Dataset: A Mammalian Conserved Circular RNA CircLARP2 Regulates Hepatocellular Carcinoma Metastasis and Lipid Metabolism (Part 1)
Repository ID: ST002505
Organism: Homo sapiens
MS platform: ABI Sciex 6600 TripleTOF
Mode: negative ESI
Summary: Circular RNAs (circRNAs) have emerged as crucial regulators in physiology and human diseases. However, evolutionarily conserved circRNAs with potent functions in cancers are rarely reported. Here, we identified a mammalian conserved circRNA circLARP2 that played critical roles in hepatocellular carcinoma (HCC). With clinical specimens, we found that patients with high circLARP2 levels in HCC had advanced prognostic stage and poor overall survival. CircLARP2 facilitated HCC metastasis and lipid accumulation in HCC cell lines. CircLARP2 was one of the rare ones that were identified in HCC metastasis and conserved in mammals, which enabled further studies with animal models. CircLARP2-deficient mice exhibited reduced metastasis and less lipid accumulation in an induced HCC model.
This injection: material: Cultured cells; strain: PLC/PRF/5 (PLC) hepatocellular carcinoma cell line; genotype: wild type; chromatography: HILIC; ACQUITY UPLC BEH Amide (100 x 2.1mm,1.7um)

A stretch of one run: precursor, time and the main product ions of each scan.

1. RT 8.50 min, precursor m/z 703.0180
m/z 154.0550, Int. 106 / m/z 216.9236, Int. 106 / m/z 256.8948, Int. 106 / m/z 300.8748, Int. 106 / m/z 318.8751, Int. 659 / m/z 336.8900, Int. 999 / m/z 501.9151, Int. 106 / m/z 519.9229, Int. 212 / m/z 519.9646, Int. 212 / m/z 659.8320, Int. 106 / m/z 671.3635, Int. 318 / m/z 671.3890, Int. 106

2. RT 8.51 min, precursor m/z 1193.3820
m/z 1092.3320, Int. 9 / m/z 1092.3599, Int. 9 / m/z 1189.5994, Int. 9 / m/z 1193.3826, Int. 999

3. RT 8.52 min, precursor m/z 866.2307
m/z 78.9606, Int. 165 / m/z 96.9735, Int. 494 / m/z 176.9330, Int. 329 / m/z 194.9402, Int. 576 / m/z 280.0318, Int. 999 / m/z 280.0553, Int. 82 / m/z 402.0078, Int. 165 / m/z 402.9803, Int. 247 / m/z 402.9972, Int. 247 / m/z 480.9584, Int. 82 / m/z 498.9442, Int. 82 / m/z 499.8925, Int. 165 / m/z 499.9491, Int. 82 / m/z 583.0410, Int. 82 / m/z 584.9969, Int. 82 / m/z 585.0479, Int. 165 / m/z 585.0683, Int. 82 / m/z 585.0819, Int. 82 / m/z 605.3032, Int. 82 / m/z 664.9921, Int. 82 / m/z 682.9538, Int. 247 / m/z 682.9795, Int. 165 / m/z 683.0126, Int. 165 / m/z 683.0419, Int. 82 / m/z 683.2586, Int. 165 / m/z 683.2697, Int. 82 / m/z 768.1215, Int. 165 / m/z 866.2350, Int. 165

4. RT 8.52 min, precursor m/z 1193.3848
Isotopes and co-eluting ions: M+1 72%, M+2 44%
m/z 1092.3645, Int. 11 / m/z 1189.5654, Int. 7 / m/z 1189.6139, Int. 15 / m/z 1193.3729, Int. 999

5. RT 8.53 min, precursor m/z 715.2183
m/z 96.9665, Int. 55 / m/z 179.0625, Int. 55 / m/z 194.9519, Int. 96 / m/z 216.9295, Int. 55 / m/z 309.0750, Int. 55 / m/z 313.1172, Int. 55 / m/z 318.8796, Int. 55 / m/z 336.8765, Int. 96 / m/z 403.1916, Int. 96 / m/z 434.8513, Int. 55 / m/z 447.1677, Int. 192 / m/z 447.1915, Int. 96 / m/z 490.1259, Int. 55 / m/z 490.1477, Int. 192 / m/z 490.1694, Int. 96 / m/z 491.1717, Int. 55 / m/z 519.9413, Int. 96 / m/z 534.1378, Int. 55 / m/z 538.1690, Int. 55 / m/z 617.1661, Int. 55 / m/z 627.2323, Int. 55 / m/z 629.1411, Int. 55 / m/z 642.2100, Int. 55 / m/z 656.1617, Int. 55 / m/z 671.1985, Int. 96 / m/z 671.2386, Int. 329 / m/z 671.3660, Int. 55 / m/z 715.2178, Int. 999

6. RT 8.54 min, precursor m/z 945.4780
m/z 96.9734, Int. 105 / m/z 194.9420, Int. 35 / m/z 561.9313, Int. 35 / m/z 579.0912, Int. 35 / m/z 640.0362, Int. 35 / m/z 744.9672, Int. 35 / m/z 762.9658, Int. 35 / m/z 854.2088, Int. 35 / m/z 927.4562, Int. 35 / m/z 928.0469, Int. 35 / m/z 945.4685, Int. 999

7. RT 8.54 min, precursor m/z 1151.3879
m/z 96.9665, Int. 98 / m/z 179.0531, Int. 49 / m/z 194.9558, Int. 98 / m/z 280.0246, Int. 49 / m/z 280.0340, Int. 98 / m/z 443.1388, Int. 49 / m/z 485.1334, Int. 49 / m/z 485.1613, Int. 98 / m/z 503.1649, Int. 197 / m/z 575.1653, Int. 148 / m/z 629.1834, Int. 98 / m/z 630.2025, Int. 49 / m/z 647.1835, Int. 148 / m/z 647.2049, Int. 197 / m/z 724.9874, Int. 49 / m/z 737.2250, Int. 98 / m/z 784.8949, Int. 49 / m/z 791.2180, Int. 49 / m/z 791.2417, Int. 49 / m/z 809.1999, Int. 49 / m/z 809.2399, Int. 98 / m/z 809.2719, Int. 98 / m/z 945.4556, Int. 148 / m/z 945.4944, Int. 98 / m/z 1053.1406, Int. 98 / m/z 1091.1010, Int. 98 / m/z 1091.1473, Int. 98 / m/z 1151.3770, Int. 999

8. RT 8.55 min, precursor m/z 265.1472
m/z 78.9631, Int. 500 / m/z 96.9666, Int. 999 / m/z 265.1510, Int. 500

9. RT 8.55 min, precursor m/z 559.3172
m/z 346.0528, Int. 500 / m/z 529.3106, Int. 500 / m/z 559.3203, Int. 999

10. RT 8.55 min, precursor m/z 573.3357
m/z 96.9652, Int. 500 / m/z 194.9383, Int. 500 / m/z 194.9521, Int. 999 / m/z 216.9194, Int. 500 / m/z 529.2847, Int. 500 / m/z 529.3106, Int. 999 / m/z 559.3069, Int. 500

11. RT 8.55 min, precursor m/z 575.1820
m/z 78.9619, Int. 333 / m/z 89.0186, Int. 333 / m/z 119.0359, Int. 666 / m/z 161.0441, Int. 333 / m/z 179.0570, Int. 999 / m/z 263.0798, Int. 333 / m/z 323.0966, Int. 333 / m/z 383.1004, Int. 666 / m/z 383.1169, Int. 333 / m/z 470.1300, Int. 333 / m/z 573.3107, Int. 333 / m/z 575.1862, Int. 333

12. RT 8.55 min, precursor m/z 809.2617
m/z 125.0176, Int. 333 / m/z 323.0966, Int. 999 / m/z 341.1093, Int. 333 / m/z 485.1587, Int. 999 / m/z 503.1528, Int. 666 / m/z 647.2342, Int. 333 / m/z 665.1807, Int. 333 / m/z 665.2170, Int. 666 / m/z 737.2487, Int. 333 / m/z 809.2647, Int. 999

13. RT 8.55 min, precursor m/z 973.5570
m/z 791.0726, Int. 54 / m/z 973.5557, Int. 999

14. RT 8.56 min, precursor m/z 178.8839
m/z 59.0173, Int. 99 / m/z 62.9617, Int. 49 / m/z 78.9594, Int. 999 / m/z 90.9700, Int. 99 / m/z 96.9666, Int. 197

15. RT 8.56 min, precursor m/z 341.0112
m/z 59.0162, Int. 101 / m/z 74.0089, Int. 101 / m/z 78.9606, Int. 999 / m/z 96.9721, Int. 202 / m/z 156.0109, Int. 202 / m/z 157.9386, Int. 101 / m/z 243.0116, Int. 101 / m/z 243.0291, Int. 303 / m/z 243.0444, Int. 101

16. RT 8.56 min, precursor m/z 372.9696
m/z 59.0162, Int. 135 / m/z 67.0177, Int. 68 / m/z 78.9556, Int. 135 / m/z 111.0079, Int. 999 / m/z 112.0377, Int. 135 / m/z 129.0225, Int. 68 / m/z 154.9999, Int. 135 / m/z 198.9472, Int. 135 / m/z 310.0642, Int. 68

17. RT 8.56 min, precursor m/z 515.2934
m/z 400.2603, Int. 666 / m/z 515.2905, Int. 999

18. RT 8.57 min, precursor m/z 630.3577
m/z 125.0255, Int. 999 / m/z 180.0568, Int. 500 / m/z 265.0572, Int. 500 / m/z 298.1535, Int. 500 / m/z 318.8523, Int. 500 / m/z 346.0423, Int. 500 / m/z 381.9846, Int. 500 / m/z 407.9829, Int. 500 / m/z 448.0035, Int. 999 / m/z 515.2968, Int. 500 / m/z 600.3493, Int. 500 / m/z 612.3068, Int. 500 / m/z 630.3583, Int. 999

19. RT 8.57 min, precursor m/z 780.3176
m/z 587.2253, Int. 999 / m/z 605.2689, Int. 999 / m/z 630.3372, Int. 999 / m/z 630.3654, Int. 999 / m/z 746.3224, Int. 999 / m/z 746.3570, Int. 999

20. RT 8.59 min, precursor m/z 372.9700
m/z 41.9999, Int. 41 / m/z 59.0129, Int. 41 / m/z 67.0176, Int. 41 / m/z 83.0092, Int. 41 / m/z 85.0248, Int. 41 / m/z 111.0108, Int. 999 / m/z 112.0154, Int. 79 / m/z 112.0436, Int. 79 / m/z 129.0161, Int. 41 / m/z 154.9963, Int. 157 / m/z 155.0068, Int. 41 / m/z 155.0208, Int. 79 / m/z 173.0038, Int. 41 / m/z 180.9383, Int. 41 / m/z 198.9550, Int. 198 / m/z 198.9630, Int. 41 / m/z 199.0026, Int. 41 / m/z 275.0481, Int. 41 / m/z 276.8290, Int. 79 / m/z 372.9674, Int. 41

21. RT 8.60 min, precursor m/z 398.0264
m/z 78.9605, Int. 666 / m/z 96.9679, Int. 333 / m/z 300.0463, Int. 333 / m/z 300.0585, Int. 999 / m/z 318.8445, Int. 666

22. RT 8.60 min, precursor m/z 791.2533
m/z 125.0206, Int. 266 / m/z 125.0269, Int. 266 / m/z 179.0493, Int. 266 / m/z 179.0681, Int. 266 / m/z 263.0818, Int. 266 / m/z 323.1065, Int. 266 / m/z 341.1169, Int. 266 / m/z 383.1056, Int. 133 / m/z 413.1216, Int. 133 / m/z 467.1516, Int. 133 / m/z 485.1180, Int. 133 / m/z 485.1459, Int. 531 / m/z 628.1512, Int. 133 / m/z 647.2086, Int. 999 / m/z 648.2064, Int. 133 / m/z 791.2419, Int. 398

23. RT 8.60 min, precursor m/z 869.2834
m/z 179.0606, Int. 666 / m/z 221.0612, Int. 333 / m/z 323.0863, Int. 333 / m/z 467.1334, Int. 333 / m/z 485.1675, Int. 666 / m/z 647.1872, Int. 333 / m/z 647.2301, Int. 666 / m/z 665.2164, Int. 666 / m/z 737.1832, Int. 333 / m/z 737.2214, Int. 666 / m/z 737.2366, Int. 333 / m/z 779.7387, Int. 333 / m/z 791.2221, Int. 333 / m/z 809.2001, Int. 333 / m/z 809.2560, Int. 999 / m/z 809.2960, Int. 666 / m/z 839.7044, Int. 333

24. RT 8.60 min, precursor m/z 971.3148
m/z 413.1130, Int. 250 / m/z 426.0039, Int. 250 / m/z 485.1706, Int. 250 / m/z 711.0191, Int. 250 / m/z 809.2440, Int. 250 / m/z 809.3000, Int. 250 / m/z 827.2344, Int. 500 / m/z 827.2789, Int. 500 / m/z 860.7801, Int. 250 / m/z 881.7874, Int. 250 / m/z 890.2695, Int. 250 / m/z 899.2769, Int. 500 / m/z 899.3064, Int. 749 / m/z 899.3359, Int. 250 / m/z 900.2842, Int. 250 / m/z 912.2765, Int. 250 / m/z 953.2704, Int. 500 / m/z 953.3008, Int. 999 / m/z 953.5654, Int. 250

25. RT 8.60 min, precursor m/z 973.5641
m/z 194.9421, Int. 45 / m/z 970.4883, Int. 91 / m/z 973.5505, Int. 999

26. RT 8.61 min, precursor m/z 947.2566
m/z 78.9593, Int. 180 / m/z 96.9693, Int. 963 / m/z 176.9310, Int. 261 / m/z 194.9460, Int. 999 / m/z 280.0411, Int. 882 / m/z 281.0413, Int. 63 / m/z 380.0205, Int. 63 / m/z 580.9390, Int. 63 / m/z 745.7922, Int. 63 / m/z 756.2198, Int. 99 / m/z 764.0259, Int. 63 / m/z 764.0764, Int. 63 / m/z 765.0049, Int. 63 / m/z 847.7531, Int. 99 / m/z 847.7858, Int. 63 / m/z 855.7004, Int. 99 / m/z 855.7333, Int. 162 / m/z 855.7620, Int. 63 / m/z 856.2225, Int. 63 / m/z 856.2513, Int. 63 / m/z 898.2659, Int. 63 / m/z 898.2827, Int. 63

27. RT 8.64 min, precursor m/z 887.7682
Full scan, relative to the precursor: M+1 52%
m/z 78.9605, Int. 196 / m/z 96.9692, Int. 391 / m/z 96.9789, Int. 196 / m/z 179.0625, Int. 98 / m/z 323.1013, Int. 98 / m/z 341.1089, Int. 98 / m/z 485.1581, Int. 98 / m/z 486.1676, Int. 98 / m/z 503.9499, Int. 98 / m/z 601.1339, Int. 196 / m/z 601.1476, Int. 98 / m/z 686.9764, Int. 98 / m/z 705.0217, Int. 196 / m/z 705.0627, Int. 98 / m/z 786.2023, Int. 98 / m/z 807.1825, Int. 196 / m/z 807.2344, Int. 293 / m/z 807.7095, Int. 98 / m/z 807.7415, Int. 293 / m/z 807.7814, Int. 196 / m/z 827.2746, Int. 98 / m/z 828.2489, Int. 636 / m/z 828.6776, Int. 98 / m/z 828.7585, Int. 196 / m/z 837.2344, Int. 999 / m/z 837.2628, Int. 887 / m/z 837.7305, Int. 391 / m/z 837.7874, Int. 196

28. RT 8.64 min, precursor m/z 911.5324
m/z 96.9692, Int. 26 / m/z 447.0577, Int. 26 / m/z 631.0704, Int. 26 / m/z 639.8939, Int. 26 / m/z 748.1461, Int. 26 / m/z 769.7379, Int. 51 / m/z 782.4481, Int. 26 / m/z 811.5678, Int. 26 / m/z 851.2216, Int. 51 / m/z 911.5294, Int. 999

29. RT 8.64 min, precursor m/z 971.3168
m/z 122.9865, Int. 155 / m/z 168.0332, Int. 155 / m/z 323.0963, Int. 311 / m/z 341.1038, Int. 311 / m/z 383.1164, Int. 155 / m/z 413.1271, Int. 155 / m/z 467.1272, Int. 155 / m/z 485.1148, Int. 155 / m/z 485.1488, Int. 622 / m/z 503.1616, Int. 155 / m/z 770.1005, Int. 155 / m/z 788.1025, Int. 155 / m/z 788.1340, Int. 311 / m/z 809.2318, Int. 155 / m/z 827.2706, Int. 622 / m/z 828.2570, Int. 311 / m/z 828.2812, Int. 155 / m/z 849.7628, Int. 155 / m/z 851.7382, Int. 155 / m/z 870.7521, Int. 311 / m/z 880.2523, Int. 155 / m/z 899.2681, Int. 622 / m/z 911.4827, Int. 311 / m/z 911.5294, Int. 777 / m/z 912.5648, Int. 311 / m/z 941.3252, Int. 311 / m/z 953.2831, Int. 311 / m/z 971.3199, Int. 999

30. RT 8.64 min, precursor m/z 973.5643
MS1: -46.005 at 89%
m/z 487.1409, Int. 500 / m/z 691.0262, Int. 500 / m/z 790.1353, Int. 500 / m/z 811.2436, Int. 500 / m/z 829.2885, Int. 999 / m/z 899.2766, Int. 500 / m/z 955.8141, Int. 500 / m/z 970.4661, Int. 500 / m/z 971.4951, Int. 999 / m/z 971.5564, Int. 500
